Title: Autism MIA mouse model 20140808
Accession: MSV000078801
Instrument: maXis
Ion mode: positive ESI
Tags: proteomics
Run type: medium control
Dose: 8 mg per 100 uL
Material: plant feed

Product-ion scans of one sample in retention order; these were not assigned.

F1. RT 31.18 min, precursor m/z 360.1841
strong (>40%) at m/z 360.179 158.995 156.033 147.028.
medium (10-40%) at m/z 358.366 351.177 348.243 347.019 343.191 341.244 340.668 339.297 337.066 336.120 334.878 333.896 321.372 311.873 310.249 285.168 279.158 259.047 252.036 228.069 170.997 165.964 165.040 119.027.

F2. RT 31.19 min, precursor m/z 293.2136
strong (>40%) at m/z 293.216 229.091 177.162 131.082.
medium (10-40%) at m/z 291.193 291.161 281.192 277.218 272.906 267.034 259.114 258.209 254.912 252.947 242.064 231.101 212.111 184.004 175.158 173.135 172.082 161.098 152.951 149.022 121.032 103.052 91.053 88.054.

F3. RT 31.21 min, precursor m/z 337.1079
strong (>40%) at m/z 337.104.
weak (<10%) at m/z 329.795 324.098 319.197 313.206 310.908 309.889 301.909 299.130 293.743 283.157 279.241 275.116 275.003 267.200 258.890 255.086 245.110 238.166 227.094 225.998 215.993 201.109 194.105 191.969 151.110 135.119 131.051.

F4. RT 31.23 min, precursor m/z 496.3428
strong (>40%) at m/z 496.344 471.209 452.653 427.451 427.011 419.167 415.856 411.830 363.138 347.134 346.253 340.657 332.205 331.165 300.897 250.133 238.058 214.954 184.072 181.045.
medium (10-40%) at m/z 488.149 487.130 485.240 469.811 372.836 273.064 267.265 262.046.

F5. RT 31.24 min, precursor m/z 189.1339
strong (>40%) at m/z 181.054 180.091 176.094 175.965 173.017 171.079 171.037 170.964 152.952 151.063 151.005 134.047 133.959 131.083 128.050 110.975 105.077.
medium (10-40%) at m/z 185.103 181.029 172.855 158.078 147.033 146.994 136.952 121.964 107.085 106.906 100.987.

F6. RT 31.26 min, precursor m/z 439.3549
strong (>40%) at m/z 439.360 437.273 423.737 419.169 414.300 399.074 398.165 395.357 384.158 383.149 371.165 365.149 337.205 330.160 314.880 314.379 311.119 296.001 289.904 281.696 277.151 256.158 201.165 197.012 183.039 155.015 119.084 117.067.

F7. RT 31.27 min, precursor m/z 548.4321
strong (>40%) at m/z 546.344 337.099 334.191 329.889 329.152 275.063 262.036 261.058 219.175 133.086.
medium (10-40%) at m/z 544.336 527.827 526.731 516.416 487.283 486.827 480.968 470.837 466.892 451.126 420.036 373.966 341.186 338.100 294.122 277.228 270.278 124.998.

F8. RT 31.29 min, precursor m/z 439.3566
strong (>40%) at m/z 437.192 435.739 419.180 350.314 347.257 338.105 337.122 298.305 235.164 204.183 203.181 189.163 149.022.
medium (10-40%) at m/z 429.320 422.007 393.417 389.180 383.173 311.119 267.170 249.187 230.047 225.924 205.191 183.117 179.124 179.001 163.068.

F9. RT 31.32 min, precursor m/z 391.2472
strong (>40%) at m/z 389.694 389.310 381.683 369.652 358.156 353.063 351.192 345.720 344.202 336.227 336.044 329.882 324.167 324.013 309.997 308.155 273.857 259.121 239.940 229.086 226.111 208.989 196.950 192.965 161.134 150.024 149.151 148.122.

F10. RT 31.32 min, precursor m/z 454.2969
strong (>40%) at m/z 314.274 313.273.
medium (10-40%) at m/z 438.301 437.283 436.283 411.189 376.019 369.388 362.880 360.244 359.240 345.229 341.233 314.186 312.151 301.059 299.894 289.156 285.290 283.275 282.277 244.027 222.060 158.995 155.012 127.151 123.115 105.028.

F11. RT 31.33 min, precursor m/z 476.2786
strong (>40%) at m/z 476.277.
medium (10-40%) at m/z 469.246 451.777 433.232 431.854 430.887 429.279 426.822 411.007 401.212 398.197 388.121 374.232 368.670 359.079 354.080 349.235 341.249 334.042 333.185 322.661 316.152 226.995 219.018 184.077 156.022 137.006 121.102.

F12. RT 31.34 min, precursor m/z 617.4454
strong (>40%) at m/z 333.177 315.163.
medium (10-40%) at m/z 615.299 614.372 613.879 579.198 575.236 562.787 529.291 509.093 473.257 461.023 459.321 454.271 442.232 436.230 414.142 375.210 351.214 351.177 341.234 334.181 317.204 315.202 257.251 216.134 211.024 177.109.

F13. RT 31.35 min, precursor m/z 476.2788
strong (>40%) at m/z 476.275.
medium (10-40%) at m/z 474.262 473.430 450.193 444.976 441.780 440.164 436.254 433.239 419.482 411.322 408.226 398.177 368.082 362.100 335.144 335.115 323.225 313.273 288.335 249.040 194.997 192.960 184.074 154.946 146.000 136.929 120.965.

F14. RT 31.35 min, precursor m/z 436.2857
strong (>40%) at m/z 434.267 422.305 414.291 405.149 397.182 385.153 383.159 383.029 381.131 373.190 357.114 351.252 337.208 337.102 322.864 313.213 307.021 281.109 273.048 251.178 247.172 246.988 151.095 122.978.
medium (10-40%) at m/z 367.254 265.071 116.848 111.127.

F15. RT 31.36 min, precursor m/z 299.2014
strong (>40%) at m/z 257.248.
medium (10-40%) at m/z 297.099 287.117 283.157 278.913 277.208 277.016 263.129 261.913 259.092 252.916 239.231 235.170 232.924 211.001 203.125 194.909 193.012 187.166 177.130 166.908 165.176 165.138 153.129 149.063 143.021 121.101 93.072.

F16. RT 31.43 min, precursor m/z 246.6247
strong (>40%) at m/z 241.929 231.933 221.149 213.150 212.144 198.133 189.137 178.058 169.057 154.939 136.935 118.906.
medium (10-40%) at m/z 237.188 216.137 214.992 205.125 195.913 194.142 194.014 181.021 165.020 163.091 158.990 130.976 109.026 107.089 100.970.

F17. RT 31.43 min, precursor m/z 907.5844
strong (>40%) at m/z 907.582 454.292 313.274.
medium (10-40%) at m/z 892.162 830.857 829.968 789.348 751.910 691.241 597.199 579.241 521.327 437.269 437.194 436.277 393.271 393.238 391.251 342.301 336.190 292.103 283.010 282.279 277.228 247.066 216.071 173.022 105.069.

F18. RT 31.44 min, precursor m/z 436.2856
strong (>40%) at m/z 430.243 425.286 401.192 395.040 392.132 389.777 389.302 388.767 386.258 382.686 375.753 362.248 337.105 323.075 303.123 293.157 278.219 278.116 277.155 266.936 254.055 189.163 188.950 181.072 177.006 147.122 133.102 121.095.

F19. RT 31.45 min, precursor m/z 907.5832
strong (>40%) at m/z 454.294 313.273.
medium (10-40%) at m/z 907.577 868.445 813.945 723.871 719.868 650.512 623.263 611.063 537.319 518.340 455.292 454.336 437.197 341.317 314.279 283.016 184.096.
weak (<10%) at m/z 815.438 627.396 607.102 497.367 443.274 437.302 198.054 193.084 104.105.

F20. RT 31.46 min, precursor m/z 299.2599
strong (>40%) at m/z 299.256 286.166 285.139 278.219 272.897 271.991 264.117 259.121 257.250 255.268 239.240 235.241 184.076 181.035 180.083 179.182 179.041 163.982 161.141 154.945 141.058.
medium (10-40%) at m/z 297.234 281.251 277.223 253.252 241.950 159.115 112.993.

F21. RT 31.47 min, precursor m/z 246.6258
strong (>40%) at m/z 236.088 221.150 212.915 189.129 158.046 154.942 136.930.
medium (10-40%) at m/z 231.942 225.046 213.118 212.144 210.965 207.138 203.135 200.948 196.119 194.127 193.056 186.087 176.966 173.114 173.059 172.948 169.047 152.984 126.023 120.951 119.857.

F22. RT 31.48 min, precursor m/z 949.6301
strong (>40%) at m/z 497.347 496.340.
medium (10-40%) at m/z 498.347 184.074.
weak (<10%) at m/z 932.518 836.444 812.130 655.355 609.353 577.543 566.956 537.275 518.322 504.311 502.339 498.495 498.262 496.263 486.314 478.325 477.268 459.253 437.206 409.340 385.993 259.111 104.106 96.056.

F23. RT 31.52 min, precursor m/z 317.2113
strong (>40%) at m/z 317.209.
medium (10-40%) at m/z 315.157 299.198 296.918 285.719 281.244 278.159 277.154 274.140 272.128 271.122 265.129 263.232 252.956 242.204 240.042 233.146 228.989 222.012 192.101 190.962 184.071 181.035 165.170 162.130 155.143 154.936 112.990.

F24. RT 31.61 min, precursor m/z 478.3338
strong (>40%) at m/z 476.278 435.233 433.234.
medium (10-40%) at m/z 476.798 476.327 471.252 458.722 453.732 445.790 434.387 429.806 419.734 405.682 394.100 384.213 383.017 374.139 356.922 356.866 308.899 219.141 213.095 202.117 195.004 144.091 124.996 120.964 104.113.

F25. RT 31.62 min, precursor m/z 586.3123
strong (>40%) at m/z 518.318 459.249.
medium (10-40%) at m/z 576.310 559.197 540.293 519.321 460.252 440.776 437.203 423.299 406.102 314.277 184.098 184.071 146.981 104.107.
weak (<10%) at m/z 518.760 518.384 454.224 435.831 426.670 336.128 333.014 313.269 312.914 306.108 169.218 123.128.

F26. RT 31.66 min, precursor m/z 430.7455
strong (>40%) at m/z 430.742 415.304 414.301 286.158 277.155 184.073 158.039 152.071 136.074 112.991.
medium (10-40%) at m/z 422.793 419.256 409.722 395.397 389.337 299.206 297.203 296.053 285.693 268.149 267.720 247.120 228.980 185.074 137.092 137.073 130.997 104.107.

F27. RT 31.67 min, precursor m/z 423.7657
strong (>40%) at m/z 423.764 417.749 273.107 184.075 150.055.
medium (10-40%) at m/z 421.249 415.763 414.257 389.274 381.171 370.200 369.197 368.953 357.167 353.193 351.085 331.215 315.167 285.253 282.004 277.154 248.018 225.085 169.058 167.039 145.050 107.116 104.109.

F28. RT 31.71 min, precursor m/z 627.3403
strong (>40%) at m/z 627.335 465.283.
medium (10-40%) at m/z 595.382 583.292 552.805 534.782 515.306 512.738 511.950 497.342 496.338 482.278 470.677 466.746 466.285 449.729 447.270 415.252 366.930 346.964 324.256 313.283 298.309 239.066 203.053 173.059 133.090 104.108.

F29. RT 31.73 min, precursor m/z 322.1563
strong (>40%) at m/z 322.156 241.124.
medium (10-40%) at m/z 319.890 318.938 313.156 312.235 305.242 304.138 298.913 284.195 282.104 278.936 277.304 276.116 265.090 256.110 253.122 243.146 240.134 232.131 200.047 162.987 148.120 145.121 145.047 140.018 109.024 98.974.

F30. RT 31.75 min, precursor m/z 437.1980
strong (>40%) at m/z 434.323 434.279 411.729 400.483 386.286 379.177 367.251 351.182 349.183 332.854 331.195 324.170 322.147 319.827 296.977 287.171 274.928 273.847 247.166 201.038 200.773 184.078 181.126 149.131 149.092 142.002 131.083 119.047.

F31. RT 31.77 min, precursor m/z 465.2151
strong (>40%) at m/z 463.281 463.247 462.785 460.208 458.710 443.207 442.193 438.209 437.182 434.752 428.751 421.824 419.179 414.746 401.169 359.787 339.191 322.667 250.149 120.861.
medium (10-40%) at m/z 446.080 412.355 368.200 299.157 257.727 172.058 170.993 165.171.

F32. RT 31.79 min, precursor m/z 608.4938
strong (>40%) at m/z 608.490 599.165 592.480 575.685 544.722 537.324 523.277 515.964 484.504 462.271 460.750 458.716 451.769 444.674 368.181 367.239 353.998 353.272 316.064 303.979 299.315 298.312 252.068 241.119 225.040 214.034 183.115 163.142.

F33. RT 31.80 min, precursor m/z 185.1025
strong (>40%) at m/z 185.103 176.093 171.037 164.075 158.088 149.058 146.070 143.998 143.983 140.947 134.049 133.979 121.098 120.957.
medium (10-40%) at m/z 178.996 173.056 167.003 156.154 142.957 105.063.

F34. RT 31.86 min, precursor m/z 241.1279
strong (>40%) at m/z 239.163 239.094 231.080 216.160 212.248 207.150 199.117 199.052 197.104 192.137 182.096 180.134 173.093.
medium (10-40%) at m/z 225.174 220.902 216.180 216.014 214.156 214.042 210.218 204.146 201.055 200.779 172.001 159.080 156.890 114.957.
weak (<10%) at m/z 183.096.

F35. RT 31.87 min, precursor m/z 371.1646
strong (>40%) at m/z 371.160.
medium (10-40%) at m/z 360.731 351.252 351.181 348.670 342.893 341.256 338.217 334.184 329.127 328.244 327.279 322.021 311.126 277.247 259.137 254.277 227.160 227.100 220.037 196.089 191.140 153.979 131.000.
weak (<10%) at m/z 368.238 362.111 333.179 219.021.

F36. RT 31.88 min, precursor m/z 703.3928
strong (>40%) at m/z 703.385.
medium (10-40%) at m/z 700.896 677.363 661.377 659.797 643.360 574.430 563.773 554.101 547.184 541.363 509.326 462.429 447.277 439.342 422.792 404.201 403.066 389.337 371.163 318.086 308.305 283.012 223.140 222.205 220.058 133.102 133.086.

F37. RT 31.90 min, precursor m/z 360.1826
strong (>40%) at m/z 360.183 341.238 200.044 138.023.
medium (10-40%) at m/z 358.212 358.166 350.172 340.658 339.151 337.895 336.869 331.187 330.869 318.885 318.019 317.990 316.025 306.095 299.085 290.900 279.162 272.906 270.101 260.920 228.054 193.134 174.895 131.077.

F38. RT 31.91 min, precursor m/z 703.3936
strong (>40%) at m/z 703.389.
medium (10-40%) at m/z 659.366 560.704 541.332 535.749 530.971 415.220 335.187 279.155 232.027 227.163 204.101 175.116 133.083.
weak (<10%) at m/z 659.082 658.802 643.373 628.762 542.385 511.694 448.115 383.208 317.186 315.166 246.054 231.168 201.027 184.061.

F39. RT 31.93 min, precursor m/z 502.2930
strong (>40%) at m/z 502.289 500.302 499.277 459.247 164.011.
medium (10-40%) at m/z 500.420 486.283 479.126 464.215 462.028 438.163 431.676 419.230 415.508 399.174 360.679 360.177 353.186 339.220 254.131 223.170 218.924 198.052 184.072 170.035 165.040 135.117 129.094.

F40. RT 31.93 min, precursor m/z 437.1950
strong (>40%) at m/z 437.191.
medium (10-40%) at m/z 418.275 417.196 414.187 408.246 406.003 396.897 385.192 367.176 355.125 349.166 345.698 342.073 325.267 315.145 313.212 302.168 264.104 239.032 232.937 222.891 197.845 191.179 189.162 162.130 153.161 137.134 121.060.

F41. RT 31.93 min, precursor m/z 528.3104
strong (>40%) at m/z 528.312 526.435 519.240 498.482 368.876 353.182 261.033 162.942 121.098.
medium (10-40%) at m/z 526.102 520.769 507.232 498.593 494.878 471.978 449.245 404.665 360.686 360.177 277.102 246.154 241.035 219.018 151.147 140.115 136.064 96.083 95.082.

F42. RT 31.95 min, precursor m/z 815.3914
strong (>40%) at m/z 815.381 184.072.
medium (10-40%) at m/z 813.683 813.202 751.681 730.102 714.994 697.688 673.349 575.771 570.253 535.389 528.220 519.322 518.318 504.847 459.231 431.515 381.252 377.031 372.203 360.169 357.655 313.273 289.180 276.199 257.025 250.259.

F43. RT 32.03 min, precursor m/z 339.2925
strong (>40%) at m/z 337.234 337.066 331.147 327.203 321.201 319.261 319.183 308.008 296.131 288.683 279.239 265.181 265.120 253.137 248.986 227.976 227.094 219.177 215.015 214.167 195.137 184.073 167.024 161.134 136.125 123.115 107.084 96.017.

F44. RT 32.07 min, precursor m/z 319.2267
strong (>40%) at m/z 319.224 317.177 301.208 267.099 186.047.
medium (10-40%) at m/z 317.678 305.138 298.683 297.896 297.117 289.812 284.695 282.906 265.136 261.946 246.991 240.097 234.040 216.143 202.955 189.095 186.101 181.120 170.787 166.095 141.912 118.921 66.095.

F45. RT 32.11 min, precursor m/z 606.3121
strong (>40%) at m/z 604.481 560.313 535.160 520.596 459.238 445.710 443.756 430.181 427.253 422.698 370.084 303.799 277.056 232.073 196.962 192.957 177.114 175.135 162.950 139.076 123.117 104.105.
medium (10-40%) at m/z 460.938 387.330 339.223 321.215 290.029 275.040.

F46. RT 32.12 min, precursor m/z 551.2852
strong (>40%) at m/z 551.281 548.269 532.747 531.824 525.760 524.771 505.420 441.759 436.076 423.185 410.657 403.238 350.861 320.827 284.088 270.282 267.018 220.176.
medium (10-40%) at m/z 525.719 515.801 455.094 377.193 360.679 339.290 324.926 324.890 299.254 184.068.

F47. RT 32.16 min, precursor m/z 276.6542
strong (>40%) at m/z 260.128 216.140 188.108.
medium (10-40%) at m/z 274.127 267.099 262.248 258.935 258.151 251.238 243.127 237.120 236.939 236.086 232.937 232.894 218.121 217.135 212.925 211.067 174.892 173.085 163.114 162.138 161.101 156.044 149.902 112.989 107.083.

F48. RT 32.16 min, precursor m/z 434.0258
strong (>40%) at m/z 432.266 426.271 411.015 410.697 407.410 398.380 393.003 384.326 367.184 367.174 366.705 365.153 357.236 352.188 351.174 349.172 341.234 339.220 321.212 303.196 184.072 167.039 166.036 165.027 149.131 137.997 135.122 135.089.

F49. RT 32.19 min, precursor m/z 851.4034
strong (>40%) at m/z 437.193.
medium (10-40%) at m/z 544.340 439.200 438.196.
weak (<10%) at m/z 849.344 841.894 693.821 656.165 646.364 616.676 613.898 606.230 590.409 573.192 544.431 524.260 523.327 511.222 485.260 469.212 423.291 360.182 357.294 353.365 303.123 204.084 191.187 184.072.

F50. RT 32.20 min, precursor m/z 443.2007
strong (>40%) at m/z 437.189 424.241 419.178 365.146 266.099 122.157.
medium (10-40%) at m/z 425.176 424.302 424.194 420.134 418.720 405.221 401.169 386.004 374.205 367.258 360.176 339.235 337.219 315.092 312.049 290.164 281.161 280.140 246.170 240.986 222.131 61.892.

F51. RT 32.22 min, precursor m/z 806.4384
strong (>40%) at m/z 806.432 651.882 651.222 566.222 546.398 501.225 472.786 437.193 390.857 377.054 371.210 371.158 341.304 283.043 279.145 206.198 188.092 152.071.
medium (10-40%) at m/z 745.656 682.411 649.735 646.313 542.315 396.318 307.697 281.136 264.275 240.057.
